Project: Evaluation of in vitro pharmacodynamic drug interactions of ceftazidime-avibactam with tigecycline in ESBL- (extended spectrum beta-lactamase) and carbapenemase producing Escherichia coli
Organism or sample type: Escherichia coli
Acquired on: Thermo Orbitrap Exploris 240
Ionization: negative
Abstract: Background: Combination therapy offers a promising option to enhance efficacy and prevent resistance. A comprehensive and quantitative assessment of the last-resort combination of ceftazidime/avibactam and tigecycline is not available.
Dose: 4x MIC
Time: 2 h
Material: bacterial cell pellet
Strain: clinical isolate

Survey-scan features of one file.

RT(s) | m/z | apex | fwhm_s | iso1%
808 | 364.0827 | 1.2e5 | 5 | 13
808 | 196.9028 | 1.1e5 | 7 | 23
809 | 61.0182 | 2.0e6 | 3 | -
809 | 191.0200 | 1.0e6 | 4 | 7
809 | 339.0258 | 7.1e5 | 3 | 7
809 | 236.9882 | 4.7e5 | 4 | 6
809 | 174.9377 | 4.4e5 | 3 | -
809 | 252.9150 | 2.2e5 | 3 | -
809 | 205.0356 | 2.0e5 | 6 | 9
809 | 196.8951 | 1.9e5 | 3 | -
809 | 138.9709 | 1.5e5 | 4 | -
809 | 98.9560 | 1.4e5 | 4 | -
809 | 216.9096 | 1.3e5 | 5 | -
809 | 265.1482 | 8.7e4 | 5 | -
809 | 196.9047 | 7.9e4 | 7 | -
810 | 134.8948 | 1.0e6 | 21 | -
810 | 195.9060 | 1.0e6 | 5 | 8
810 | 136.8919 | 3.1e5 | 27 | -
810 | 192.9116 | 3.1e5 | 6 | -
810 | 235.9919 | 1.3e5 | 4 | -
810 | 133.9919 | 1.3e5 | 16 | -
810 | 135.8950 | 1.2e5 | 17 | -
810 | 314.9656 | 9.5e4 | 4 | -
810 | 279.0351 | 8.5e4 | 4 | -
810 | 311.1689 | 8.5e4 | 4 | -
810 | 822.6265 | 8.2e4 | 9 | -
810 | 273.8912 | 8.1e4 | 5 | 25
810 | 304.9793 | 7.5e4 | 7 | -
810 | 236.9531 | 7.5e5 | 14 | 2
810 | 272.8835 | 3.8e5 | 22 | -
810 | 237.9531 | 1.0e5 | 9 | 16
810 | 273.8834 | 9.9e4 | 19 | -
811 | 116.9287 | 6.6e5 | 72 | -
812 | 61.0184 | 1.9e6 | 2 | -
813 | 170.8335 | 7.7e4 | 7 | -
813 | 386.0169 | 1.8e5 | 7 | 9
814 | 165.0196 | 3.6e5 | 4 | -
816 | 208.9348 | 4.7e5 | 24 | -
817 | 141.0171 | 2.3e6 | 6 | -
818 | 89.0245 | 3.8e5 | 15 | -
818 | 258.0387 | 1.7e5 | 9 | 7
818 | 232.9249 | 1.2e5 | 19 | -
819 | 141.0171 | 2.3e6 | 9 | -
819 | 73.0296 | 4.5e5 | 4 | -
819 | 313.9313 | 2.3e5 | 18 | -
819 | 235.9538 | 2.2e5 | 23 | -
820 | 194.9061 | 1.8e6 | 6 | -
821 | 146.9662 | 3.6e5 | 17 | -
823 | 184.9859 | 7.3e5 | 6 | 4
823 | 89.0245 | 3.5e5 | 8 | -
823 | 165.0198 | 3.1e5 | 5 | -
824 | 106.0412 | 2.5e5 | 3 | -
825 | 73.0296 | 4.2e5 | 6 | -
825 | 156.9911 | 3.6e5 | 7 | -
825 | 517.2267 | 2.7e5 | 6 | 24
825 | 61.0182 | 1.9e6 | 12 | -
826 | 278.0007 | 1.6e5 | 24 | -
826 | 302.1472 | 8.8e4 | 6 | 11
826 | 288.9092 | 8.0e4 | 17 | -
827 | 250.9818 | 2.0e5 | 24 | 6
827 | 73.0296 | 4.4e5 | 2 | -
827 | 156.9911 | 3.7e5 | 2 | -
827 | 286.9122 | 1.7e5 | 19 | -
829 | 61.0182 | 1.9e6 | 3 | -
829 | 808.6228 | 2.1e5 | 11 | 95
829 | 210.9319 | 1.8e5 | 24 | -
830 | 179.0384 | 1.8e5 | 39 | -
830 | 794.6193 | 9.4e4 | 9 | 106
830 | 809.6257 | 8.8e4 | 10 | -
830 | 220.9712 | 8.1e4 | 25 | -
830 | 809.2915 | 1.5e5 | 10 | -
832 | 106.0412 | 1.8e5 | 5 | -
832 | 429.0884 | 5.1e5 | 21 | -
832 | 340.1131 | 2.2e5 | 4 | 12
832 | 356.0872 | 9.2e4 | 5 | 12
832 | 91.0302 | 8.2e4 | 10 | -
834 | 155.0020 | 7.0e5 | 78 | 3
835 | 274.1411 | 4.1e5 | 5 | 15
836 | 106.0412 | 1.7e5 | 2 | -
836 | 433.1321 | 1.6e5 | 12 | 15
837 | 89.0245 | 4.2e5 | 29 | 6
837 | 487.1355 | 1.1e5 | 8 | -
838 | 61.0182 | 2.3e6 | 10 | -
838 | 411.1504 | 1.0e6 | 9 | 18
838 | 191.0200 | 8.9e5 | 10 | -
838 | 779.3425 | 4.2e5 | 6 | 42
838 | 426.0228 | 3.0e5 | 12 | 13
838 | 149.0093 | 2.4e5 | 7 | -
838 | 801.3248 | 1.8e5 | 7 | 38
838 | 97.2931 | 1.3e5 | 6 | -
838 | 78.9591 | 9.1e4 | 15 | -
838 | 487.1454 | 7.7e4 | 7 | -
839 | 61.0182 | 2.3e6 | 4 | -
839 | 445.0880 | 4.5e5 | 6 | 19
839 | 427.1241 | 4.3e5 | 9 | 20
839 | 371.1579 | 8.4e4 | 5 | -
839 | 817.2987 | 8.3e4 | 7 | 38
840 | 505.9887 | 1.4e6 | 10 | 11
840 | 469.1202 | 1.2e6 | 5 | 21
840 | 458.5636 | 7.8e4 | 6 | 42
840 | 73.0296 | 4.8e5 | 13 | -
840 | 205.0356 | 3.0e5 | 16 | 8
840 | 263.4755 | 2.2e5 | 8 | 20
840 | 489.0933 | 2.0e5 | 7 | -
840 | 386.1216 | 1.1e5 | 6 | 32
841 | 106.0412 | 1.8e5 | 6 | -
841 | 235.9918 | 1.5e5 | 10 | -
841 | 314.9656 | 1.3e5 | 9 | -
841 | 279.0350 | 9.4e4 | 11 | -
842 | 236.9882 | 6.0e5 | 10 | -
842 | 341.1471 | 1.5e5 | 6 | 16
842 | 71.0139 | 9.0e4 | 18 | -
842 | 344.1468 | 8.2e4 | 6 | -
842 | 73.0296 | 4.8e5 | 10 | -
842 | 449.1062 | 1.3e5 | 12 | 20
843 | 194.9060 | 2.3e6 | 4 | -
843 | 527.9705 | 1.1e5 | 14 | -
843 | 141.0171 | 2.0e6 | 12 | -
843 | 134.8948 | 5.8e5 | 14 | -
843 | 165.0195 | 3.5e5 | 24 | -
843 | 115.0038 | 3.0e5 | 31 | -
844 | 137.0278 | 8.7e4 | 29 | -
845 | 136.8919 | 1.8e5 | 14 | -
847 | 402.0117 | 2.2e6 | 7 | 9
847 | 61.0182 | 2.0e6 | 6 | -
847 | 236.9531 | 4.4e5 | 12 | -
847 | 423.9937 | 1.9e5 | 7 | 10
847 | 192.9116 | 1.5e5 | 10 | -
847 | 439.9675 | 8.9e4 | 6 | -
847 | 195.9061 | 4.4e5 | 11 | -
848 | 61.0182 | 2.0e6 | 2 | -
848 | 275.0888 | 4.5e5 | 6 | 12
849 | 208.9348 | 4.8e5 | 10 | -
849 | 272.8834 | 3.9e5 | 9 | -
849 | 286.9122 | 1.2e5 | 10 | -
850 | 116.9287 | 4.7e5 | 11 | -
850 | 156.9911 | 3.6e5 | 13 | -
850 | 210.9319 | 1.9e5 | 11 | -
850 | 313.9313 | 1.8e5 | 10 | -
852 | 184.9859 | 7.8e5 | 9 | 3
852 | 155.0020 | 7.5e5 | 20 | -
852 | 106.0412 | 2.6e5 | 4 | -
852 | 604.0700 | 3.7e5 | 5 | 19
852 | 620.0535 | 3.1e5 | 6 | 22
853 | 141.0171 | 2.0e6 | 4 | -
854 | 61.0182 | 2.0e6 | 8 | -
855 | 160.0826 | 9.9e4 | 16 | -
855 | 264.1023 | 7.7e4 | 14 | -
856 | 172.9582 | 5.8e5 | 11 | -
856 | 131.0828 | 3.1e5 | 9 | -
856 | 162.0982 | 1.9e5 | 9 | -
856 | 353.2368 | 1.2e5 | 7 | -
856 | 277.1017 | 1.1e5 | 12 | -
857 | 136.0996 | 6.9e5 | 9 | -
857 | 178.1214 | 6.0e5 | 9 | -
857 | 261.1278 | 3.3e5 | 16 | -
857 | 96.9698 | 2.5e5 | 200 | -
857 | 381.2390 | 2.4e5 | 9 | -
857 | 359.2570 | 1.8e5 | 7 | -
857 | 180.1218 | 1.6e5 | 9 | -
857 | 533.3683 | 1.5e5 | 6 | -
857 | 255.1077 | 1.3e5 | 14 | 10
857 | 569.3450 | 1.1e5 | 7 | -
857 | 575.3649 | 1.1e5 | 7 | -
857 | 375.2189 | 1.5e5 | 8 | 7
857 | 179.1196 | 9.2e4 | 10 | -
857 | 395.2337 | 7.7e4 | 9 | -
858 | 742.0681 | 4.3e5 | 7 | 23
858 | 539.3885 | 1.4e5 | 6 | -
858 | 397.2130 | 8.4e4 | 9 | -
858 | 179.0384 | 1.9e5 | 9 | -
859 | 61.0182 | 2.0e6 | 6 | -
860 | 73.0296 | 4.6e5 | 9 | -
862 | 172.9582 | 5.5e5 | 2 | -
862 | 156.9911 | 3.5e5 | 18 | -
862 | 61.0182 | 1.9e6 | 4 | -
863 | 237.0834 | 9.9e4 | 16 | -
865 | 61.0183 | 2.0e6 | 4 | -
865 | 83.0252 | 5.2e5 | 58 | -
865 | 106.0413 | 2.8e5 | 3 | -
866 | 61.0182 | 1.9e6 | 4 | -
866 | 65.0146 | 2.4e5 | 56 | -
867 | 141.0172 | 2.0e6 | 13 | -
867 | 146.9662 | 5.3e5 | 19 | -
868 | 73.0296 | 4.5e5 | 11 | -
870 | 194.9061 | 1.5e6 | 9 | -
870 | 78.9592 | 2.0e5 | 6 | -
871 | 166.9754 | 2.6e5 | 4 | -
872 | 89.0245 | 3.8e5 | 29 | -
872 | 61.0182 | 1.9e6 | 6 | -
872 | 83.0252 | 4.7e5 | 18 | -
872 | 116.9287 | 4.3e5 | 35 | -
872 | 444.0567 | 1.3e5 | 26 | -
873 | 134.8951 | 3.5e5 | 3 | -
873 | 305.0692 | 2.7e5 | 8 | -
874 | 155.0020 | 7.4e5 | 30 | -
874 | 78.9592 | 5.5e5 | 4 | -
874 | 73.0296 | 4.7e5 | 7 | -
874 | 165.0196 | 3.4e5 | 8 | -
874 | 611.1449 | 2.2e5 | 8 | 21
875 | 61.0182 | 2.0e6 | 4 | -
875 | 195.9061 | 3.4e5 | 9 | 9
875 | 151.1185 | 1.6e5 | 2 | -
875 | 136.8919 | 1.3e5 | 15 | -
875 | 192.9117 | 1.1e5 | 11 | -
875 | 166.9753 | 9.6e5 | 6 | 3
875 | 191.0200 | 5.9e5 | 6 | 7
875 | 246.0621 | 5.4e5 | 8 | -
875 | 134.8948 | 4.4e5 | 4 | -
875 | 205.0356 | 2.7e5 | 6 | 7
875 | 244.9527 | 1.9e5 | 4 | -
875 | 236.9883 | 1.0e5 | 6 | -
875 | 226.9421 | 9.3e4 | 4 | -
875 | 71.0139 | 8.2e4 | 61 | -
875 | 322.9302 | 7.5e4 | 4 | -
876 | 442.0177 | 1.3e6 | 9 | 10
876 | 228.0517 | 2.1e5 | 7 | -
876 | 463.9995 | 1.3e5 | 8 | 15
877 | 247.9902 | 7.5e4 | 21 | -
877 | 61.0182 | 1.9e6 | 3 | -
878 | 482.9618 | 2.2e5 | 13 | 13
878 | 146.9662 | 4.9e5 | 3 | -
880 | 232.9249 | 1.9e5 | 31 | -
880 | 73.0296 | 4.6e5 | 4 | -
880 | 325.0840 | 2.1e5 | 8 | 13
880 | 160.0825 | 8.9e4 | 11 | -
881 | 233.1216 | 3.1e5 | 11 | 5
881 | 134.0178 | 1.9e5 | 15 | -
881 | 227.1016 | 1.6e5 | 11 | 12
881 | 217.9920 | 7.9e4 | 23 | -
882 | 146.9661 | 8.3e5 | 20 | -
882 | 172.9581 | 7.3e5 | 20 | -
882 | 150.1152 | 2.1e5 | 8 | -
882 | 319.0638 | 1.1e5 | 7 | -
882 | 249.0956 | 9.8e4 | 10 | -
882 | 236.0962 | 9.3e4 | 9 | -
883 | 209.0772 | 9.2e4 | 11 | -
885 | 73.0296 | 4.4e5 | 4 | -
885 | 106.0412 | 1.9e5 | 3 | -
885 | 141.0171 | 1.8e6 | 7 | -
887 | 141.0171 | 1.9e6 | 4 | -
889 | 278.0007 | 2.3e5 | 31 | -
889 | 61.0181 | 1.9e6 | 3 | -
889 | 630.1038 | 7.9e4 | 7 | 66
890 | 289.0101 | 1.5e5 | 6 | -
890 | 601.0092 | 1.3e5 | 7 | 17
890 | 579.0271 | 8.6e5 | 6 | 15
890 | 402.9955 | 2.5e5 | 6 | 9
892 | 61.0182 | 1.9e6 | 3 | -
892 | 314.9307 | 8.4e4 | 30 | -
893 | 83.0252 | 5.2e5 | 16 | -
893 | 73.0296 | 4.3e5 | 11 | -
893 | 65.0146 | 3.0e5 | 20 | -
893 | 106.0412 | 2.6e5 | 6 | -
895 | 61.0182 | 2.0e6 | 10 | -
898 | 61.0183 | 1.8e6 | 4 | -
898 | 73.0296 | 4.5e5 | 4 | -
899 | 141.0171 | 1.9e6 | 6 | -
900 | 313.9313 | 2.7e5 | 21 | -
900 | 65.0146 | 1.9e5 | 3 | -
900 | 355.9785 | 8.9e4 | 28 | -
901 | 286.9122 | 2.7e5 | 30 | -
901 | 288.9092 | 1.2e5 | 23 | -
904 | 116.9287 | 5.0e5 | 3 | -
904 | 141.0171 | 1.9e6 | 8 | -
904 | 66.1856 | 2.8e5 | 4 | -
904 | 235.9538 | 2.5e5 | 48 | -
904 | 65.0146 | 2.2e5 | 17 | -
904 | 763.6966 | 1.1e5 | 7 | 63
904 | 66.2413 | 9.2e4 | 4 | -
905 | 61.0181 | 2.0e6 | 4 | -
905 | 112.9374 | 1.6e5 | 6 | -
905 | 222.9682 | 8.2e4 | 14 | -
906 | 73.0296 | 4.5e5 | 5 | -
907 | 61.0182 | 2.1e6 | 6 | -
907 | 607.6577 | 2.6e5 | 9 | -
907 | 626.6344 | 8.9e4 | 10 | -
908 | 133.9919 | 1.2e5 | 18 | -
909 | 633.6190 | 1.1e5 | 8 | 35
909 | 606.6545 | 1.6e6 | 9 | 47
909 | 66.1855 | 6.4e5 | 7 | -
909 | 134.8948 | 6.2e5 | 11 | -
909 | 205.0355 | 5.2e5 | 7 | 9
909 | 625.6322 | 4.6e5 | 11 | 45
909 | 617.6454 | 4.2e5 | 11 | 60
909 | 306.0767 | 3.0e5 | 9 | 12
909 | 66.2413 | 3.0e5 | 7 | -
909 | 636.6232 | 2.5e5 | 11 | 60
909 | 179.0384 | 1.9e5 | 47 | -
909 | 628.6363 | 1.6e5 | 12 | 66
909 | 158.9393 | 1.4e5 | 51 | -
909 | 644.6101 | 1.1e5 | 9 | 58
909 | 235.9918 | 9.0e4 | 5 | -
909 | 608.1593 | 8.8e4 | 7 | -
909 | 655.6426 | 7.8e4 | 8 | 71
910 | 191.0199 | 1.3e6 | 6 | 6
910 | 614.6411 | 6.8e5 | 9 | 51
910 | 89.0245 | 4.3e5 | 28 | -
910 | 236.9881 | 3.0e5 | 6 | -
910 | 136.8918 | 2.2e5 | 13 | -
910 | 73.0296 | 4.8e5 | 3 | -
910 | 129.0195 | 9.6e4 | 6 | -
911 | 61.0181 | 2.2e6 | 8 | -
912 | 73.0296 | 4.4e5 | 2 | -
912 | 156.9911 | 3.8e5 | 25 | -
912 | 844.7227 | 3.6e5 | 6 | 61
913 | 127.0015 | 1.7e5 | 245 | -
914 | 60.0173 | 9.0e4 | 3 | -
914 | 61.0182 | 2.0e6 | 4 | -
915 | 763.6964 | 7.9e4 | 6 | 22
918 | 146.9662 | 5.1e5 | 13 | -
919 | 61.0182 | 1.9e6 | 6 | -
919 | 141.0171 | 1.8e6 | 5 | -
919 | 172.9583 | 4.8e5 | 4 | -
920 | 133.0145 | 1.9e6 | 3 | -
920 | 106.0412 | 3.6e5 | 3 | 6
920 | 65.0146 | 2.6e5 | 12 | -
920 | 91.0303 | 1.1e5 | 103 | -
923 | 116.9287 | 5.0e5 | 39 | -
924 | 61.0182 | 1.9e6 | 4 | -
927 | 438.5846 | 4.4e5 | 10 | 31
927 | 89.0245 | 3.7e5 | 10 | -
927 | 860.2202 | 8.4e4 | 9 | 71
927 | 61.0182 | 1.9e6 | 3 | -
927 | 156.8951 | 1.0e5 | 15 | -
928 | 240.8710 | 2.2e5 | 14 | -
928 | 160.8929 | 1.1e5 | 15 | -
928 | 239.8717 | 8.4e4 | 15 | -
928 | 161.8943 | 7.7e4 | 11 | -
929 | 61.0182 | 1.9e6 | 11 | -
929 | 106.0412 | 3.1e5 | 2 | -
929 | 238.8703 | 1.8e5 | 14 | -
929 | 162.8937 | 1.8e5 | 13 | -
929 | 237.8714 | 1.5e5 | 13 | -
929 | 242.8729 | 8.8e4 | 15 | -
929 | 236.8707 | 8.5e4 | 13 | -
930 | 234.8724 | 1.3e5 | 16 | -
930 | 159.8941 | 1.1e5 | 12 | -
933 | 73.0296 | 4.4e5 | 14 | -
936 | 141.0171 | 1.8e6 | 9 | -
936 | 481.9777 | 2.6e5 | 12 | 11
937 | 402.0117 | 7.7e4 | 16 | -
938 | 60.0174 | 2.3e6 | 3 | 3
939 | 133.0144 | 1.8e6 | 16 | -
939 | 382.5512 | 2.8e5 | 32 | -
940 | 61.0182 | 1.9e6 | 7 | -
940 | 355.9785 | 9.6e4 | 35 | 20
941 | 65.0146 | 2.3e5 | 41 | -
941 | 433.0608 | 1.2e5 | 22 | -
942 | 133.0144 | 1.9e6 | 4 | -
942 | 141.0171 | 1.8e6 | 6 | -
942 | 172.9581 | 5.5e5 | 25 | -
942 | 73.0296 | 4.3e5 | 4 | -
943 | 89.0245 | 4.2e5 | 5 | -
944 | 61.0182 | 1.9e6 | 3 | -
945 | 73.0296 | 4.3e5 | 4 | -
945 | 432.5591 | 4.1e5 | 21 | 9
946 | 524.6267 | 3.3e5 | 6 | 37
946 | 106.0412 | 2.4e5 | 4 | -
947 | 89.0245 | 3.9e5 | 4 | -
949 | 61.0182 | 1.9e6 | 8 | -
949 | 668.1652 | 5.5e5 | 5 | 66
949 | 134.8948 | 3.1e5 | 17 | -
950 | 191.0200 | 2.5e5 | 8 | 6
950 | 220.9712 | 2.0e5 | 36 | -
950 | 205.0356 | 1.6e5 | 8 | 12
950 | 222.9682 | 8.1e4 | 18 | -
952 | 91.0303 | 9.0e4 | 12 | -
952 | 247.9902 | 9.1e4 | 63 | -
954 | 89.0245 | 4.4e5 | 6 | -
954 | 657.8337 | 8.8e4 | 5 | 69
955 | 156.9911 | 3.6e5 | 30 | -
958 | 141.0171 | 1.8e6 | 5 | -
959 | 60.0196 | 9.3e4 | 4 | -
959 | 521.9837 | 1.5e5 | 14 | 11
960 | 61.0182 | 1.9e6 | 11 | -
960 | 278.0007 | 2.6e5 | 159 | -
960 | 121.0297 | 1.5e5 | 363 | 10
960 | 355.9785 | 1.2e5 | 130 | -
966 | 165.0195 | 4.2e5 | 51 | -
966 | 156.9910 | 3.3e5 | 3 | -
966 | 252.9788 | 2.0e5 | 163 | -
967 | 250.9818 | 5.4e5 | 159 | -
967 | 73.0296 | 4.1e5 | 9 | -
969 | 156.9911 | 3.4e5 | 13 | -
969 | 719.4995 | 1.0e5 | 6 | 65
970 | 73.0296 | 4.1e5 | 6 | -
971 | 194.9060 | 2.0e6 | 23 | -
972 | 141.0171 | 1.6e6 | 16 | -
974 | 210.9318 | 3.8e5 | 176 | -
974 | 338.9893 | 1.1e5 | 12 | -
975 | 328.9593 | 1.1e5 | 125 | -
977 | 65.0146 | 2.1e5 | 7 | -
978 | 61.0182 | 1.9e6 | 3 | -
979 | 89.0245 | 4.5e5 | 33 | -
979 | 73.0296 | 4.2e5 | 7 | -
979 | 61.0182 | 1.9e6 | 3 | -
981 | 116.9287 | 6.5e5 | 38 | -
982 | 134.8948 | 3.1e5 | 13 | -
982 | 156.9911 | 2.9e5 | 14 | -
